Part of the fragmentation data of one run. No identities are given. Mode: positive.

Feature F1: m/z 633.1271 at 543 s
223.0556 20
225.0532 11
227.0366 10
283.0390 12
284.9975 12
287.0020 11
329.2295 21
357.0590 13
358.0489 16
633.1292 100

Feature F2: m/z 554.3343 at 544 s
109.0986 27
197.0826 17
213.9932 13
270.7524 13
551.4585 14
551.5917 17
552.4709 14
552.5574 15
552.5980 15
554.3361 100

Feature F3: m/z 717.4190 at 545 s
81.0685 6
95.0753 7
167.0995 5
194.9905 100
195.9960 5
329.2217 5
523.4366 20
524.4337 5
545.4230 6
717.4177 17

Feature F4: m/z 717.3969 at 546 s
175.0976 5
176.9756 5
194.9841 100
264.7912 5
523.4229 24
524.4229 8
545.3996 10
546.4011 6
715.3485 5
717.3983 16

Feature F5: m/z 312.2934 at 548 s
88.0689 7
111.1054 9
144.1221 9
149.0513 8
194.0455 7
209.1139 8
214.1967 7
232.7910 7
256.2380 11
312.2943 100

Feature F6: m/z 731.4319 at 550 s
123.1088 13
194.9891 100
195.9913 18
389.2194 11
537.4513 33
559.4312 13
728.4499 18
728.9509 21
729.4538 15
731.4317 23

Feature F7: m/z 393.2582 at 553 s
109.9668 7
145.8871 8
149.0079 100
156.0884 9
271.1429 7
292.1359 9
323.1462 8
391.1779 18
391.2462 12
393.2580 47

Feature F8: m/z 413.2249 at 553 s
84.0756 14
136.0700 13
189.0008 15
189.9997 11
299.2314 12
301.1132 32
302.1117 19
410.4351 31
411.4359 12
413.2251 100

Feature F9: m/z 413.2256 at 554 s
81.0748 16
84.0769 31
188.9967 47
229.0945 17
301.1115 83
302.1172 15
319.1211 15
410.4286 37
411.4390 23
413.2248 100

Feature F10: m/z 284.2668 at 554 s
81.0587 10
83.0774 12
84.0743 13
95.0753 11
100.0652 10
121.0882 11
131.0711 11
169.0837 12
266.2569 17
284.2682 100

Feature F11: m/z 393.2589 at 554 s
90.9696 5
121.9502 5
148.0440 6
149.0093 100
150.0123 16
279.1305 8
391.1721 5
391.2435 6
391.2769 7
393.2586 18

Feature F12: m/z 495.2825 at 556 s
95.0435 6
133.0946 5
140.0613 5
158.9578 5
220.9970 6
269.0206 5
277.1641 5
433.2957 5
493.2113 9
495.2824 100

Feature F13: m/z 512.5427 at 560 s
88.0829 14
256.2813 100
257.2864 16
274.2951 18
283.2842 86
285.2987 18
311.3177 13
327.2526 16
373.2616 13
512.5429 56

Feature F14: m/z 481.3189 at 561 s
101.0791 9
133.1064 8
149.1476 8
174.1441 8
207.1340 9
208.1079 8
301.1705 11
345.2745 12
369.2058 9
481.3174 100

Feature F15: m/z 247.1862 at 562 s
74.0914 10
83.0655 11
108.0765 15
115.0961 9
124.0969 100
125.0989 10
148.1000 17
166.1279 10
200.1116 10
206.1494 12

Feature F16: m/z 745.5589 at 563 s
109.1082 11
175.1467 8
195.0193 100
196.0234 10
371.2739 8
387.2631 7
551.5510 14
622.4637 9
743.3337 9
745.5578 15

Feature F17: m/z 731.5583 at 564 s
123.1351 8
175.1475 9
195.0240 100
196.0337 7
415.2614 8
537.5482 24
560.5316 8
577.4919 7
684.5245 9
731.5585 18

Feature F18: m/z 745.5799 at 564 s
139.1649 7
146.1056 12
175.1542 6
177.1380 9
195.0240 100
359.2556 8
551.5604 17
552.5725 8
573.5405 8
745.5747 16

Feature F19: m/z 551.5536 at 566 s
85.1079 39
137.1534 35
149.1169 34
178.9182 33
184.9044 36
263.2656 34
303.1227 39
417.2555 32
509.3680 32
551.5553 100

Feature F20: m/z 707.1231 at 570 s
175.1181 13
194.9926 36
355.0422 16
357.0461 19
361.0086 12
373.0699 12
429.2666 14
537.4481 15
670.9240 16
707.1173 100

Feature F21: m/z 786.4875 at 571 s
102.0619 28
117.0802 24
175.1064 16
233.1635 15
409.7457 19
438.2585 18
447.2637 17
467.9420 15
496.2976 23
786.4861 100

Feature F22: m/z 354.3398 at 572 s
125.0342 5
157.1261 5
158.1400 9
159.1509 5
208.0987 5
227.1224 4
284.2674 38
285.2708 12
308.0374 4
354.3392 100

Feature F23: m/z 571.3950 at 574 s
184.8684 11
184.9416 10
227.1173 9
233.0694 10
297.2079 8
313.1211 9
452.1516 9
524.3293 10
528.2877 8
571.3926 100

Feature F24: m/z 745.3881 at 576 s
153.0786 18
175.1084 19
194.9729 100
264.1401 21
438.2200 20
512.9337 15
583.8070 25
743.1381 16
743.3849 17
745.3781 18

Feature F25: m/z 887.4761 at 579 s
137.0860 5
175.1133 5
190.0963 6
201.0537 5
301.2367 5
373.2060 5
643.3564 5
645.2728 10
679.4037 5
887.4746 100

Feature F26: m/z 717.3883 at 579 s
157.1057 6
194.9821 100
195.9865 6
374.1937 7
474.9205 6
523.4122 18
524.4192 9
545.3962 9
583.3221 5
717.3888 17

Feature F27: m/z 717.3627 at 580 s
102.0519 6
117.0747 8
175.0936 6
194.9754 100
195.9783 7
440.2171 5
467.2449 8
523.3936 19
524.3950 5
717.3683 12

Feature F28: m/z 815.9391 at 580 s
80.0432 14
102.0506 12
105.0544 11
117.0709 15
454.8971 13
496.2572 16
523.2659 11
554.2877 21
814.4357 28
815.9398 100

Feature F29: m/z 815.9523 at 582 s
87.0322 15
175.1073 20
331.1629 19
395.4614 16
416.8681 17
583.8042 18
670.3567 19
757.4167 16
814.4413 20
815.9476 100

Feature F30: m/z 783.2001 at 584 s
80.0454 44
153.0857 51
168.0876 42
173.0905 55
409.2269 58
410.2377 34
612.3488 33
699.4068 34
780.4974 33
783.2039 100

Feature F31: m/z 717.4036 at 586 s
117.0794 6
137.1241 5
176.9768 5
194.9856 100
195.9871 10
416.2319 4
523.4233 14
545.4060 6
612.8554 4
717.4039 11

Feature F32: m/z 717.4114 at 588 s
117.0836 5
137.1214 4
176.9777 5
194.9881 100
195.9952 5
196.9911 4
523.4310 18
524.4354 6
717.4139 15

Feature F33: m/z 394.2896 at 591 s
134.0771 22
135.0805 2
322.2057 4
323.2131 3
324.2144 1
394.2896 100

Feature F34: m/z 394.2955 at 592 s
134.0785 24
135.0816 4
322.2111 3
323.2171 6
394.2951 100

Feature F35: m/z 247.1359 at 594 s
81.0262 11
107.0448 16
124.0716 100
148.0677 15
149.0740 16
153.0472 9
162.0358 9
165.0894 11
203.0824 11
206.1133 11

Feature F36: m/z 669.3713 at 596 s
291.1772 15
389.1980 18
487.2632 15
555.2957 16
583.3185 17
589.3118 14
641.3493 16
641.8552 17
667.3171 30
669.3749 100

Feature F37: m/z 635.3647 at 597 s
132.0719 11
146.0741 10
173.0763 12
313.1684 14
351.1649 11
381.2075 11
496.2669 13
496.7595 11
572.3057 10
635.3668 100

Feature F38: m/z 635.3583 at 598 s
263.7876 9
338.8370 11
373.1837 13
414.7856 9
467.2479 9
471.9684 10
543.9813 9
567.9632 10
633.3528 10
635.3599 100

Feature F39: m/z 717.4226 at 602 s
117.0823 7
194.9909 100
207.1999 10
255.1452 7
432.2493 7
435.2500 6
523.4397 14
524.4409 16
612.3721 9
717.4160 14

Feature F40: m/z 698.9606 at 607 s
115.0710 35
117.0852 31
146.0880 40
157.0997 33
351.7077 39
525.3317 30
583.3689 35
612.3893 40
641.4130 28
698.9579 100

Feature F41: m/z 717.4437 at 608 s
117.0858 13
194.9957 100
195.9961 11
273.1826 10
409.2508 15
451.2776 13
523.4515 15
525.3318 10
682.7670 11
717.4454 18

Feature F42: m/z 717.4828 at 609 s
115.0786 10
186.1307 11
195.0088 100
342.2291 12
438.2946 12
438.8011 11
523.4786 15
524.4966 11
545.3961 11
717.4882 23

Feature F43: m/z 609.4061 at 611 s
87.0445 31
137.1294 24
151.0833 23
167.7925 23
202.1144 23
247.8332 24
313.7234 23
413.3096 24
607.3727 33
609.3976 100

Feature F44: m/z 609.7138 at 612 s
115.0685 10
155.1066 10
169.8838 11
175.1264 11
195.1371 13
240.0163 11
386.4155 14
389.2301 11
495.2233 10
609.7144 100

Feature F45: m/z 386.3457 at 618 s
108.0425 5
176.1543 5
184.1748 6
188.0447 6
204.1513 5
249.1622 6
301.1423 6
329.2753 5
345.2130 5
386.3467 100

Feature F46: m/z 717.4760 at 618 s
195.0054 100
374.7340 12
380.2492 13
447.2982 16
523.4859 17
524.4785 19
554.3754 19
612.9301 15
641.4451 12
717.4774 24

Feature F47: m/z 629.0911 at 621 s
96.9205 12
102.0657 13
115.0734 12
295.1459 12
331.2064 13
389.2535 16
409.7630 13
438.1700 12
612.8931 12
629.0895 100

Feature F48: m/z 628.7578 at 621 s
169.0925 13
190.9073 15
255.1598 14
286.1510 14
357.8958 15
389.2500 18
467.3114 16
533.3448 15
554.3726 15
628.7588 100

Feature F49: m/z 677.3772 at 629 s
184.1036 16
331.1902 16
389.2039 24
467.2530 24
483.2477 15
569.9725 17
583.3188 20
615.0164 15
675.4135 18
677.3793 100

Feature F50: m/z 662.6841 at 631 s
157.0763 18
233.1454 28
380.1869 22
438.7239 23
525.2718 20
528.6420 20
532.3046 22
659.3683 34
660.3727 57
662.6844 100

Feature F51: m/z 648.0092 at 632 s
380.1888 21
389.1942 14
409.2135 13
438.2217 17
438.7247 24
467.2488 16
496.2612 24
554.2861 14
641.3400 15
648.0122 100

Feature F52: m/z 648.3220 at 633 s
351.1602 10
438.2026 12
467.2231 12
496.2467 12
505.2461 13
516.2491 12
554.2656 13
583.2805 12
645.8079 15
648.3208 100

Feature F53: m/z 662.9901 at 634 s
91.0375 12
343.1568 13
483.9103 13
488.8771 13
546.2728 13
612.3697 13
659.3430 23
660.3486 39
661.3442 29
662.9926 100

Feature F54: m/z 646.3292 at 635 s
139.0466 58
351.1575 73
380.1764 66
409.1921 81
410.7004 91
438.1947 100
447.2128 66
554.7639 50
563.2617 64
621.3017 87

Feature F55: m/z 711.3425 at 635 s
438.7119 26
447.2015 22
525.7473 24
583.7863 19
641.3282 21
656.3339 18
709.3442 24
709.5977 30
709.8414 39
711.3446 100

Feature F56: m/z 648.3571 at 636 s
117.0756 11
314.1530 9
409.2161 9
438.2285 11
447.2353 16
468.2613 9
496.7633 9
526.2824 9
619.3168 9
648.3555 100

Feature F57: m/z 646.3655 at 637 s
115.0588 41
186.1014 43
331.1610 39
438.2613 54
467.2497 100
467.7444 41
525.2771 63
525.7897 36
563.2948 35
621.3344 40

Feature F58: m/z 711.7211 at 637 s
175.1111 14
177.0884 12
467.2342 11
505.2604 13
531.9777 9
609.2899 10
709.6373 30
709.8866 22
710.1423 11
711.7225 100

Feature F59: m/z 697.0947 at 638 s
371.2099 26
380.2156 16
438.2587 17
447.2891 19
554.3269 18
583.3696 26
648.7266 23
649.4026 19
670.4169 17
697.0914 100

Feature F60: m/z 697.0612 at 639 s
117.0769 13
496.2630 12
497.2739 15
504.7631 13
525.2904 16
563.3222 12
612.8497 12
613.3419 15
621.3505 14
697.0654 100

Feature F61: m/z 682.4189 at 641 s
313.1772 17
380.2222 26
468.2710 29
496.2909 35
583.3648 18
612.8778 20
613.3710 18
620.3438 18
680.7903 28
682.4134 100

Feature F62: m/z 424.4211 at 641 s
117.0990 13
130.1345 9
140.0565 11
200.1869 14
254.0673 9
301.1182 9
309.1566 10
313.1751 11
324.1325 9
424.4221 100

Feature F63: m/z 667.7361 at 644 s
117.0844 21
166.0799 11
389.2165 11
444.2422 11
447.2621 11
467.3443 11
470.5125 11
622.3756 11
650.6566 12
667.7389 100

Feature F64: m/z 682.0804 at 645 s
175.1175 20
313.1731 24
380.2199 25
409.2381 21
438.7600 22
467.2686 24
562.8459 22
583.3621 22
666.3832 19
682.0789 100

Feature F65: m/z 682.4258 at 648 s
186.1120 18
331.2176 12
380.2202 14
389.2243 16
409.2420 19
454.9338 17
505.3123 13
554.3383 15
680.8040 15
682.4243 100

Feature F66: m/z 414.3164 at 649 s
136.0398 11
165.0876 10
203.0863 11
217.1719 11
299.1755 12
315.1100 11
325.1645 12
325.1966 10
371.1973 19
414.3188 100

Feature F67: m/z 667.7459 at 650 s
322.6828 6
380.2261 4
389.2254 5
409.2391 6
409.7399 4
438.7513 5
447.2713 5
591.8322 5
641.4177 4
667.7466 100

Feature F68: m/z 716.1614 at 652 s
233.1765 14
380.2511 19
390.2524 17
396.9209 16
424.7791 12
454.9874 13
668.1326 12
713.2830 17
714.4962 14
716.1573 100

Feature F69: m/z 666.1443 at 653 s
117.0931 100
146.0953 41
175.1318 53
233.1815 55
379.2354 54
467.3053 83
468.2904 44
496.3309 65
505.3355 52
663.7950 52

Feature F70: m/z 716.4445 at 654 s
186.1160 14
194.9931 21
408.7451 17
467.7804 13
496.3093 18
554.3428 13
713.4338 19
713.6825 21
714.1997 18
716.4421 100

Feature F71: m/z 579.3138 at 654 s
140.0625 10
155.0211 11
181.0109 11
256.2462 11
287.9799 10
485.4075 12
525.2783 11
532.3041 12
576.4223 11
579.3145 100

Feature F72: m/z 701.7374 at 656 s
124.0726 12
313.1603 19
373.1954 16
435.2453 17
576.3199 13
583.8346 11
698.9082 15
699.3916 23
699.8922 15
701.7336 100

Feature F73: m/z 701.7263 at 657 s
193.0993 10
294.9002 11
380.2029 16
389.2311 10
431.2217 11
489.2623 14
496.2728 12
699.3924 12
700.1343 13
701.7268 100

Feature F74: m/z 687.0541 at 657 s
149.0635 12
351.1927 12
380.1955 21
445.2126 12
464.9224 12
467.2429 14
505.2772 17
546.5435 13
685.3556 37
687.0533 100

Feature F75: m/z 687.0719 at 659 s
233.1586 10
380.2039 9
389.2123 10
467.2764 15
496.2957 9
545.3198 10
613.3677 12
661.4172 10
685.3731 77
687.0703 100

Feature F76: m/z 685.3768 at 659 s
175.1164 12
177.0949 12
247.8045 19
371.2069 19
389.2201 14
409.2280 17
467.2647 14
505.2951 12
670.3855 15
685.3710 100

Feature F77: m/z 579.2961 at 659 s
82.9349 14
124.0741 12
139.0669 14
155.0135 11
343.1856 11
351.1226 13
437.1490 11
567.3050 15
577.5302 17
579.2954 100

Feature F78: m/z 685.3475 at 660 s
391.8625 10
409.2106 8
438.7342 7
466.2280 8
561.2866 6
563.3008 8
612.8375 6
621.3281 8
670.3773 7
685.3464 100

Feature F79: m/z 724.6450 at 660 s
158.9501 15
377.1952 12
431.4685 12
554.2901 15
685.3472 100
686.3466 63
701.3814 13
702.0569 13
702.7053 15
724.6389 37

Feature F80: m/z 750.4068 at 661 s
102.0535 18
255.0284 23
380.1979 24
450.6541 18
699.3807 22
746.9056 28
747.6541 21
747.9857 21
748.6926 20
750.4071 100

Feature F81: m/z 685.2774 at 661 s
244.1105 16
351.1441 17
380.1556 19
389.1624 21
409.1713 19
505.2112 19
583.2563 18
603.7672 15
622.2720 21
685.2730 100

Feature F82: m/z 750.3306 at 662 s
133.0527 12
389.1561 11
525.2308 13
554.2329 13
642.3682 10
686.9811 10
746.5879 10
747.3412 11
748.8145 9
750.3274 100

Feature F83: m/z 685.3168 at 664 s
215.0925 69
351.1404 66
371.1497 62
409.1685 88
447.1866 82
467.1955 66
525.2321 76
621.2720 100
641.7814 62
679.3026 77

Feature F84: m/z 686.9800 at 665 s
313.1266 4
380.1586 5
409.1695 4
410.1722 4
437.1765 4
447.1958 4
467.2025 5
541.2548 4
685.2876 6
686.9812 100

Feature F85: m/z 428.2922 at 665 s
90.9542 5
149.0013 5
244.1241 5
248.1187 5
259.1277 5
313.1292 5
366.3326 5
376.8038 5
379.0721 5
428.2926 100

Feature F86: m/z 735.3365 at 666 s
438.1800 21
468.1924 21
487.7071 18
612.2832 16
686.6531 25
686.9790 22
687.3115 21
687.6554 21
693.3009 21
735.3336 100

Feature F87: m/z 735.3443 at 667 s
264.1323 11
267.7888 12
338.1240 11
409.1773 11
555.7428 16
566.6010 11
634.2814 11
686.6536 12
730.7166 11
735.3464 100

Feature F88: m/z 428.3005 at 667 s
90.9609 17
176.9767 12
218.1412 11
255.0048 15
327.1003 11
340.2802 12
345.2224 13
359.1605 12
368.1490 13
428.3006 100

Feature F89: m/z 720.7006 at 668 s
133.0634 34
194.9665 43
371.1736 37
411.2018 39
438.2047 38
554.2783 41
555.2625 38
584.2791 56
718.3798 48
720.6912 100

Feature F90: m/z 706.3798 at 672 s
327.1933 15
342.1638 14
503.2385 17
512.9484 15
612.8246 15
660.4079 13
670.8574 15
703.3535 21
703.6097 21
706.3828 100

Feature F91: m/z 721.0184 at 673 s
117.0715 15
157.0927 10
371.1705 13
431.2033 12
439.7089 10
489.2308 16
524.0740 10
565.2703 11
718.3370 16
721.0183 100

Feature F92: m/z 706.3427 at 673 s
371.1703 16
380.1697 13
409.1843 12
447.2068 16
683.3057 12
699.8445 15
703.3362 17
703.8342 19
704.0766 19
706.3467 100

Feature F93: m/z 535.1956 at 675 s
150.9560 13
162.9591 12
190.8474 12
192.9759 13
257.9889 13
261.0212 12
345.1104 13
423.0021 12
532.2631 20
535.1946 100

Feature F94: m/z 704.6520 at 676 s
331.1216 34
380.1470 31
408.1609 28
409.1659 38
409.1708 51
438.1747 74
447.1815 100
525.2180 34
701.3173 35
703.0493 34

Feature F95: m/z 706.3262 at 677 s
244.1151 7
380.6613 6
389.1652 6
438.1934 6
447.1930 6
487.2151 7
583.7577 6
622.2817 5
703.5582 10
706.3264 100

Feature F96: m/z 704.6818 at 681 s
157.0714 57
409.1747 66
438.2018 70
447.1981 72
505.2282 62
525.2422 57
701.5057 62
702.3137 78
702.5822 65
702.8340 100

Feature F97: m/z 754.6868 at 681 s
235.1113 29
338.1399 29
438.1958 38
496.2316 32
551.6891 38
705.9973 34
706.3401 50
706.6700 41
753.1135 37
754.6808 100

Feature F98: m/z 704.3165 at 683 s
117.0594 51
175.0928 69
313.1151 53
396.4896 54
447.1796 100
468.1852 51
701.2823 58
701.5100 52
702.2983 72
702.7988 75

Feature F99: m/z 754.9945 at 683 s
183.0577 20
215.0957 30
229.0903 23
532.5706 19
554.2349 29
590.5823 21
706.2915 25
706.3290 27
706.6358 46
754.9952 100

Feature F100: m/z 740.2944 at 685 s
122.0332 12
133.0502 11
186.0673 10
215.0796 11
438.1621 11
577.2390 11
607.2315 10
679.2737 10
738.7913 15
740.2921 100

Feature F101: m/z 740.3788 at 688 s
166.1074 8
173.0730 7
206.1099 7
489.7608 10
525.2690 7
605.2884 8
612.8282 8
621.3063 8
692.3536 8
740.3794 100

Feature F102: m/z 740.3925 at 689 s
149.0685 10
331.1471 14
343.1712 11
380.1855 12
380.6856 10
431.2034 10
467.2502 10
584.7869 9
737.3837 11
740.3948 100

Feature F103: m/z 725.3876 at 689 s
87.0271 8
248.1251 11
313.1528 13
322.1593 7
323.4014 8
438.7241 10
445.2200 10
721.4682 7
722.5418 7
725.3861 100

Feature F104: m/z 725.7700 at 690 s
117.0835 12
331.1898 11
371.2090 11
409.2325 17
409.7276 10
438.2449 10
447.2570 13
679.4072 12
680.4200 10
725.7695 100

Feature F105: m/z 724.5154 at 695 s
175.1387 38
186.1248 45
313.2004 47
351.2246 58
380.2494 59
409.7768 100
438.8047 39
467.8203 39
525.3575 45
525.8601 45

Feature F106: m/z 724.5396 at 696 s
186.1353 67
380.2603 58
429.8046 71
438.3082 86
447.3077 79
467.3183 100
583.4103 57
612.4404 83
641.4541 57
679.4874 73

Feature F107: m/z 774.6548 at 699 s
278.9854 14
415.3207 16
506.4203 15
525.9549 15
725.9501 55
726.2675 29
726.6202 18
747.8286 14
772.1761 21
774.6519 100

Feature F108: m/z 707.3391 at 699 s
151.1099 15
409.3371 16
447.3758 22
467.3830 20
467.8864 22
479.3794 23
487.4397 15
496.9152 22
703.8043 15
707.3406 100

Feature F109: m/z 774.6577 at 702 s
202.1557 14
409.3288 25
725.2708 15
725.9435 15
726.9365 21
751.6068 15
754.6293 15
772.4124 27
772.6575 19
774.6523 100

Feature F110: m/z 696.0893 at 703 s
146.1177 33
308.2484 27
380.8115 27
397.0030 28
467.3877 35
467.9097 27
554.4700 26
693.0878 43
693.3426 53
696.0911 100

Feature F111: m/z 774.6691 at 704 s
307.7635 18
366.2914 18
380.3189 22
460.3757 20
554.4818 18
670.5801 21
726.3013 32
739.4179 20
772.3041 24
774.6682 100

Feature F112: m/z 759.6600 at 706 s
409.8665 14
438.3823 20
460.8811 13
537.1050 13
584.0004 16
642.0509 14
698.5951 15
747.8350 13
758.1349 15
759.6591 100

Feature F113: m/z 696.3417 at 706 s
186.1576 23
438.3694 30
525.4534 22
670.5829 22
679.5873 27
692.7876 37
693.0940 23
693.1870 30
693.5933 24
696.3388 100

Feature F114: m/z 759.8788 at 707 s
139.0829 12
186.1275 10
228.8223 11
351.2441 11
402.2607 10
438.3177 15
513.0233 11
554.3911 11
728.5371 10
759.8843 100

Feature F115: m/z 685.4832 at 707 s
87.0622 32
380.2563 42
409.2762 34
496.3403 36
525.3701 45
541.1257 32
628.8718 35
670.9802 58
683.4702 45
685.4886 100

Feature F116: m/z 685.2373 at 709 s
351.2509 30
409.2776 28
429.3022 22
496.8479 25
516.8533 21
563.3983 23
621.4388 21
681.7072 21
683.4010 21
685.2366 100

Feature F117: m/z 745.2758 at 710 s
186.1509 7
380.3043 5
438.3601 8
438.8412 6
447.3510 6
467.8631 6
497.4062 5
554.4373 9
603.4936 6
745.2785 100

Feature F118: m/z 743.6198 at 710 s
186.1472 76
371.2892 57
380.2964 55
409.3212 100
410.3311 52
429.8504 62
438.3475 84
467.3755 57
496.8889 66
740.5848 55

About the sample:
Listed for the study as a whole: Staphylococcus aureus, Staphylococcus haemolyticus, Acinetobacter pittii, Pantoea conspicua
Instrument: maXis
Study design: Bacterial isolates from the International Space Station were extracted with 50% methanol and profiled by C18 LC-MS/MS in positive mode. The study pairs metabolomic data with metagenomes of each isolate. Runs include isolate samples, solvent and resuspension buffer blanks.
Material: bacterial isolate extract
Method: C18 reversed phase, positive mode, maXis Impact
Extract: 50% methanol
Study: Metabolome vs Metagenome Project
